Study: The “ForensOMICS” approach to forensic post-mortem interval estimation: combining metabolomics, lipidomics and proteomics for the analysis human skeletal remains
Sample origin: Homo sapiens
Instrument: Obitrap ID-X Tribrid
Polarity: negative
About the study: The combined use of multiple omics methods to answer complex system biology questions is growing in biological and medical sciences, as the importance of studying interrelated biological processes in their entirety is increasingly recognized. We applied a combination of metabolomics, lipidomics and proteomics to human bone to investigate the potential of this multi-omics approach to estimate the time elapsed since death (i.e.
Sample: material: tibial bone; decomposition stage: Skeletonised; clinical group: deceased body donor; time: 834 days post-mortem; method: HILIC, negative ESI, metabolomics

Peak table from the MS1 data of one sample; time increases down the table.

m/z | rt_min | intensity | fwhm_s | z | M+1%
974.685 | 4.88 | 8.7e4 | 4 | 1 | 81
621.344 | 4.88 | 5.3e4 | 6 | 1 | 40
497.338 | 4.88 | 5.3e4 | 6 | 1 | 29
467.303 | 4.88 | 4.0e4 | 12 | - | -
518.337 | 4.88 | 3.7e4 | 4 | - | -
973.680 | 4.88 | 3.7e4 | 4 | - | -
1127.652 | 4.89 | 1.0e5 | 7 | 1 | 94
1138.684 | 4.89 | 8.0e4 | 7 | 1 | 47
947.666 | 4.89 | 7.4e4 | 4 | 1 | 62
957.695 | 4.89 | 5.9e4 | 4 | 1 | 83
524.357 | 4.89 | 4.9e4 | 8 | 1 | 47
740.549 | 4.89 | 4.2e4 | 3 | - | -
983.710 | 4.89 | 3.5e4 | 4 | 1 | 74
1000.701 | 4.89 | 3.4e4 | 4 | - | -
844.412 | 4.89 | 2.9e4 | 31 | - | -
1021.686 | 4.90 | 3.1e4 | 6 | 1 | 58
446.261 | 4.90 | 2.9e4 | 11 | - | -
1111.665 | 4.91 | 1.5e5 | 6 | 1 | 78
501.393 | 4.91 | 7.3e4 | 8 | 1 | 36
730.327 | 4.91 | 5.8e4 | 30 | - | -
807.582 | 4.91 | 3.5e4 | 8 | 1 | 73
802.567 | 4.92 | 1.3e5 | 9 | 1 | 51
776.551 | 4.92 | 1.0e5 | 5 | - | -
717.549 | 4.92 | 7.6e4 | 9 | 1 | 45
556.271 | 4.92 | 6.0e4 | 6 | 1 | 39
505.331 | 4.92 | 4.4e4 | 6 | 1 | 45
875.539 | 4.92 | 3.9e4 | 5 | 1 | 45
846.562 | 4.92 | 3.8e4 | 11 | - | -
432.265 | 4.92 | 3.5e4 | 6 | - | -
849.522 | 4.92 | 3.5e4 | 4 | - | -
881.503 | 4.92 | 3.4e4 | 7 | - | -
459.284 | 4.93 | 1.3e5 | 6 | 1 | 38
721.523 | 4.93 | 1.3e5 | 7 | 1 | 54
510.282 | 4.93 | 4.6e4 | 5 | 1 | 23
605.334 | 4.94 | 4.9e4 | 32 | - | -
558.450 | 4.94 | 3.9e4 | 6 | - | -
1066.650 | 4.94 | 3.8e4 | 11 | - | -
383.144 | 4.94 | 3.7e4 | 8 | - | -
531.371 | 4.94 | 3.5e4 | 39 | - | -
646.477 | 4.95 | 7.2e4 | 9 | 1 | 49
757.531 | 4.95 | 4.4e4 | 9 | - | -
784.519 | 4.95 | 3.2e4 | 8 | 1 | 63
575.348 | 4.96 | 4.1e4 | 8 | - | -
1106.652 | 4.97 | 3.2e4 | 5 | 1 | 72
653.508 | 4.98 | 1.3e5 | 6 | 1 | 41
1103.697 | 4.98 | 1.3e5 | 7 | - | -
1120.687 | 4.98 | 5.5e4 | 6 | 1 | 69
607.419 | 4.98 | 5.1e4 | 6 | 1 | 43
1105.702 | 4.98 | 4.1e4 | 8 | - | -
811.567 | 4.98 | 3.8e4 | 4 | 1 | 61
1082.643 | 4.98 | 3.0e4 | 8 | - | -
1191.657 | 4.99 | 9.7e4 | 9 | - | -
1053.616 | 4.99 | 8.1e4 | 6 | 1 | 77
1193.663 | 4.99 | 4.8e4 | 8 | - | -
1031.676 | 4.99 | 3.2e4 | 7 | 1 | 59
1017.637 | 4.99 | 3.1e4 | 5 | - | -
412.386 | 5.00 | 4.1e4 | 16 | - | -
1192.660 | 5.02 | 9.3e4 | 8 | - | -
1104.700 | 5.02 | 8.3e4 | 8 | - | -
792.796 | 5.02 | 3.4e4 | 10 | - | -
693.529 | 5.03 | 4.5e4 | 7 | 1 | 53
761.542 | 5.04 | 3.2e4 | 6 | - | -
1051.717 | 5.04 | 3.1e4 | 8 | - | -
789.572 | 5.05 | 3.9e4 | 10 | - | -
584.466 | 5.05 | 3.0e4 | 7 | - | -
672.415 | 5.06 | 4.8e4 | 7 | 1 | 47
1009.687 | 5.06 | 3.8e4 | 6 | 1 | 61
544.456 | 5.06 | 3.1e4 | 7 | - | -
545.419 | 5.07 | 6.4e4 | 9 | 1 | 43
458.420 | 5.07 | 3.9e4 | 9 | 1 | 31
689.403 | 5.07 | 3.6e4 | 6 | - | -
999.658 | 5.07 | 2.8e4 | 3 | - | -
587.358 | 5.08 | 3.1e4 | 6 | - | -
524.362 | 5.09 | 4.9e4 | 6 | 1 | 39
1024.698 | 5.10 | 8.8e4 | 6 | - | -
579.497 | 5.11 | 4.4e4 | 10 | 1 | 45
1014.671 | 5.11 | 2.8e4 | 5 | - | -
499.414 | 5.12 | 5.8e4 | 26 | - | -
851.480 | 5.12 | 4.5e4 | 6 | - | -
864.541 | 5.12 | 3.6e4 | 7 | - | -
823.605 | 5.12 | 3.0e4 | 7 | - | -
787.474 | 5.12 | 2.8e4 | 15 | - | -
684.423 | 5.12 | 2.7e4 | 23 | - | -
1141.668 | 5.13 | 4.0e4 | 7 | - | -
1117.653 | 5.14 | 8.1e4 | 10 | - | -
705.549 | 5.15 | 1.1e5 | 8 | 1 | 47
791.569 | 5.15 | 1.0e5 | 8 | 1 | 27
852.483 | 5.15 | 3.2e4 | 9 | - | -
1142.671 | 5.15 | 5.7e4 | 8 | 1 | 65
1151.696 | 5.15 | 4.3e4 | 8 | 1 | 66
869.541 | 5.15 | 3.5e4 | 7 | 1 | 54
863.539 | 5.16 | 6.1e4 | 8 | - | -
1118.654 | 5.16 | 3.9e4 | 10 | - | -
885.597 | 5.16 | 3.0e4 | 4 | - | -
650.461 | 5.17 | 6.2e4 | 6 | 1 | 61
895.556 | 5.17 | 6.2e4 | 11 | 1 | 54
813.491 | 5.17 | 5.2e4 | 10 | 1 | 54
733.571 | 5.17 | 4.3e4 | 8 | - | -
843.548 | 5.17 | 3.3e4 | 11 | - | -
797.572 | 5.17 | 3.1e4 | 13 | - | -
1025.750 | 5.17 | 3.0e4 | 8 | 1 | 54
882.209 | 5.17 | 2.9e4 | 7 | - | -
500.417 | 5.17 | 2.8e4 | 26 | - | -
764.532 | 5.18 | 2.7e4 | 8 | - | -
894.202 | 5.19 | 1.3e5 | 6 | 1 | 89
889.553 | 5.19 | 1.0e5 | 11 | 1 | 50
991.188 | 5.19 | 3.3e4 | 6 | 1 | 95
821.597 | 5.20 | 1.2e5 | 11 | 1 | 50
867.183 | 5.20 | 7.8e4 | 6 | 1 | 67
715.489 | 5.20 | 6.4e4 | 6 | 1 | 28
877.496 | 5.20 | 5.6e4 | 9 | 1 | 67
771.547 | 5.21 | 1.3e5 | 12 | 1 | 19
732.568 | 5.21 | 9.5e4 | 11 | - | -
566.477 | 5.21 | 6.4e4 | 6 | 1 | 41
1198.002 | 5.21 | 4.0e4 | 6 | - | -
839.494 | 5.21 | 3.1e4 | 7 | - | -
1115.652 | 5.21 | 1.6e5 | 9 | 1 | 70
811.493 | 5.22 | 4.8e4 | 11 | 1 | 50
469.320 | 5.22 | 2.7e4 | 5 | - | -
871.578 | 5.23 | 5.5e4 | 17 | 1 | 63
725.518 | 5.23 | 4.8e4 | 6 | - | -
1003.712 | 5.23 | 3.6e4 | 6 | - | -
1039.690 | 5.24 | 1.5e5 | 7 | - | -
491.445 | 5.24 | 1.1e5 | 20 | 1 | 42
1041.692 | 5.24 | 8.5e4 | 8 | 1 | 48
825.584 | 5.24 | 3.5e4 | 5 | 1 | 61
1138.682 | 5.24 | 3.5e4 | 8 | - | -
943.637 | 5.25 | 3.6e4 | 10 | - | -
1066.710 | 5.25 | 3.6e4 | 6 | 1 | 70
672.523 | 5.27 | 2.9e4 | 6 | 1 | 39
1137.680 | 5.28 | 5.6e4 | 10 | - | -
1117.711 | 5.28 | 2.9e4 | 8 | - | -
664.477 | 5.28 | 2.7e4 | 6 | - | -
1089.660 | 5.29 | 1.5e5 | 6 | 1 | 76
1040.693 | 5.29 | 1.2e5 | 9 | - | -
1067.635 | 5.29 | 1.1e5 | 7 | 1 | 65
459.325 | 5.29 | 9.9e4 | 7 | 1 | 37
1108.685 | 5.29 | 5.8e4 | 8 | 1 | 70
505.330 | 5.29 | 5.7e4 | 6 | 1 | 50
1031.653 | 5.29 | 4.9e4 | 5 | - | -
495.302 | 5.29 | 3.6e4 | 7 | 1 | 46
1145.648 | 5.29 | 3.1e4 | 5 | 1 | 72
1091.693 | 5.30 | 1.3e5 | 8 | 1 | 86
793.558 | 5.30 | 1.0e5 | 7 | - | -
787.519 | 5.30 | 6.6e4 | 7 | 1 | 58
917.564 | 5.30 | 6.3e4 | 8 | 1 | 56
1094.663 | 5.30 | 6.3e4 | 9 | 1 | 82
977.697 | 5.30 | 3.7e4 | 7 | 1 | 68
1054.619 | 5.30 | 2.8e4 | 5 | - | -
1159.677 | 5.30 | 2.7e4 | 6 | 1 | 64
1107.681 | 5.31 | 3.8e4 | 7 | - | -
855.506 | 5.31 | 3.7e4 | 5 | - | -
453.429 | 5.33 | 3.4e4 | 7 | - | -
1096.666 | 5.33 | 3.3e4 | 5 | - | -
598.458 | 5.33 | 2.8e4 | 6 | - | -
1064.647 | 5.34 | 1.3e5 | 7 | 1 | 36
1053.615 | 5.34 | 3.7e4 | 6 | - | -
820.578 | 5.34 | 3.6e4 | 13 | - | -
1179.731 | 5.36 | 3.7e4 | 7 | 1 | 47
621.435 | 5.37 | 9.2e4 | 6 | 1 | 26
503.445 | 5.37 | 3.6e4 | 5 | 1 | 43
549.450 | 5.38 | 1.0e5 | 6 | 1 | 32
1086.918 | 5.38 | 6.4e4 | 3 | - | -
1111.930 | 5.38 | 3.4e4 | 4 | 1 | 72
835.564 | 5.39 | 6.7e4 | 7 | - | -
1189.751 | 5.39 | 6.3e4 | 6 | 1 | 73
809.513 | 5.39 | 5.0e4 | 7 | - | -
646.478 | 5.39 | 4.7e4 | 4 | 1 | 44
467.445 | 5.39 | 4.4e4 | 7 | - | -
708.824 | 5.39 | 3.2e4 | 3 | - | -
395.906 | 5.39 | 3.1e4 | 21 | - | -
858.568 | 5.39 | 3.1e4 | 10 | - | -
877.554 | 5.40 | 6.9e4 | 5 | - | -
865.496 | 5.40 | 5.0e4 | 6 | 1 | 71
826.512 | 5.41 | 3.7e4 | 5 | - | -
927.561 | 5.41 | 3.5e4 | 8 | - | -
801.490 | 5.41 | 3.0e4 | 7 | - | -
903.570 | 5.41 | 1.2e5 | 9 | 1 | 54
828.510 | 5.41 | 3.7e4 | 9 | - | -
799.492 | 5.41 | 3.2e4 | 8 | - | -
1141.669 | 5.41 | 2.9e4 | 11 | - | -
719.565 | 5.42 | 1.4e5 | 7 | 1 | 62
1085.914 | 5.42 | 5.4e4 | 6 | - | -
957.652 | 5.42 | 4.1e4 | 12 | 1 | 63
878.556 | 5.42 | 3.9e4 | 11 | - | -
899.611 | 5.42 | 3.0e4 | 6 | - | -
885.594 | 5.43 | 8.9e4 | 16 | - | -
891.511 | 5.43 | 8.7e4 | 7 | 1 | 68
1039.763 | 5.43 | 5.7e4 | 7 | 1 | 72
624.473 | 5.43 | 3.3e4 | 11 | - | -
813.534 | 5.44 | 7.2e4 | 7 | 1 | 45
825.507 | 5.44 | 5.2e4 | 9 | - | -
795.598 | 5.44 | 4.0e4 | 9 | - | -
827.507 | 5.45 | 6.3e4 | 10 | - | -
857.564 | 5.45 | 4.9e4 | 6 | - | -
639.457 | 5.45 | 4.6e4 | 11 | 1 | 42
837.619 | 5.45 | 4.0e4 | 6 | - | -
786.565 | 5.45 | 3.5e4 | 10 | - | -
1151.694 | 5.45 | 2.8e4 | 13 | 1 | 104
1129.668 | 5.46 | 9.6e4 | 7 | - | -
